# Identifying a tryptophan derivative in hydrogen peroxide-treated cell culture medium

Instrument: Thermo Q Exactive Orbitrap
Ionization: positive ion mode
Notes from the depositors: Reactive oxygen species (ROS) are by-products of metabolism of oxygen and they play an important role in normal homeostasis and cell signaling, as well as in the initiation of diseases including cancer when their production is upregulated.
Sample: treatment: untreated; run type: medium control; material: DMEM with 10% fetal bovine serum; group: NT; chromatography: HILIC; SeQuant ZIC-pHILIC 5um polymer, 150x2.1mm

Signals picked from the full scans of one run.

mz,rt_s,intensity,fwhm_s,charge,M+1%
157.078,280,3.4e4,22,-,-
284.330,281,2.6e5,43,1,24
191.091,281,1.5e5,26,-,-
270.154,281,9.1e4,46,-,-
167.209,281,6.6e4,20,-,-
102.055,281,6.5e4,28,-,-
259.107,281,4.8e4,33,-,-
237.086,281,4.2e4,38,-,-
186.937,281,3.7e4,15,-,-
78.034,281,3.6e4,9,-,-
112.076,281,3.4e4,34,-,-
167.131,283,3.2e5,5,1,9
214.252,283,3.8e4,10,-,-
628.313,283,3.4e4,15,-,-
118.086,284,1.1e5,34,-,-
150.038,284,6.5e4,29,-,-
168.089,285,3.2e5,21,-,-
380.190,285,7.7e4,94,-,-
159.157,285,5.4e4,111,-,-
247.107,285,4.5e4,12,-,-
299.109,285,4.3e4,37,-,-
405.198,285,3.6e4,55,-,-
166.050,286,1.4e5,23,-,-
172.096,286,5.9e4,45,-,-
288.191,286,4.3e4,25,-,-
112.087,288,4.1e5,5,-,-
167.053,288,3.5e5,12,-,-
101.071,288,3.4e5,5,-,-
140.082,288,2.9e5,5,-,-
139.098,288,2.6e5,19,-,-
167.133,288,2.1e5,8,1,14
128.082,288,1.1e5,5,-,-
136.087,288,8.8e4,7,-,-
75.056,288,8.7e4,7,-,-
85.077,288,8.1e4,19,-,-
117.066,288,8.0e4,9,-,-
127.087,288,7.6e4,11,-,-
152.082,288,7.1e4,10,-,-
203.138,288,6.9e4,44,-,-
154.097,288,6.5e4,6,-,-
114.066,288,6.1e4,22,-,-
138.066,288,6.1e4,13,-,-
163.097,288,5.2e4,22,-,-
149.082,288,5.0e4,24,-,-
129.066,288,4.4e4,7,-,-
100.051,288,4.3e4,11,-,-
174.112,288,3.9e4,18,-,-
141.066,288,3.4e4,10,-,-
166.974,289,9.3e4,13,-,-
144.927,289,5.1e4,100,-,-
315.111,289,3.6e4,17,-,-
120.066,290,1.0e5,19,-,-
162.089,290,6.9e4,20,-,-
212.149,290,6.1e4,42,-,-
131.016,290,3.8e4,13,-,-
138.055,293,4.9e4,25,-,-
114.055,293,4.8e4,19,-,-
252.086,293,4.5e4,20,-,-
167.053,294,2.4e5,5,-,-
180.044,294,1.0e5,32,-,-
124.112,294,4.3e4,24,-,-
250.093,294,4.2e4,19,-,-
69.045,295,4.3e5,12,-,-
188.128,295,4.1e5,26,1,7
81.045,295,9.9e4,33,-,-
142.122,295,8.4e4,28,-,-
251.090,295,8.4e4,19,-,-
210.109,295,5.8e4,41,-,-
85.011,295,3.9e4,25,-,-
246.169,296,4.7e5,35,1,10
176.037,296,3.1e5,29,-,-
197.103,296,2.1e5,22,1,7
153.091,296,4.3e4,21,-,-
108.056,298,7.0e4,18,-,-
144.065,300,1.7e5,39,-,-
210.079,300,4.5e4,37,-,-
128.953,303,3.6e5,143,-,-
212.038,303,6.8e4,35,-,-
233.149,304,8.2e4,44,-,-
226.053,308,4.1e5,25,-,-
281.064,308,4.0e4,21,-,-
139.050,312,3.6e5,29,1,4
121.040,312,2.4e5,29,-,-
256.299,312,5.6e4,58,1,18
227.056,312,3.5e4,25,-,-
87.056,315,7.2e4,21,-,-
106.087,316,2.8e5,19,-,-
116.071,316,1.9e5,47,-,-
271.074,316,1.1e5,33,1,14
230.060,316,8.6e4,28,-,-
120.056,316,5.7e4,18,-,-
150.034,316,4.0e4,30,-,-
156.063,316,3.6e4,19,-,-
368.138,316,3.4e4,57,-,-
170.081,318,2.0e5,17,1,6
207.076,318,3.8e4,18,-,-
125.082,319,4.2e5,13,-,-
122.071,319,4.0e5,6,-,-
140.082,319,3.6e5,10,-,-
124.087,319,3.5e5,15,-,-
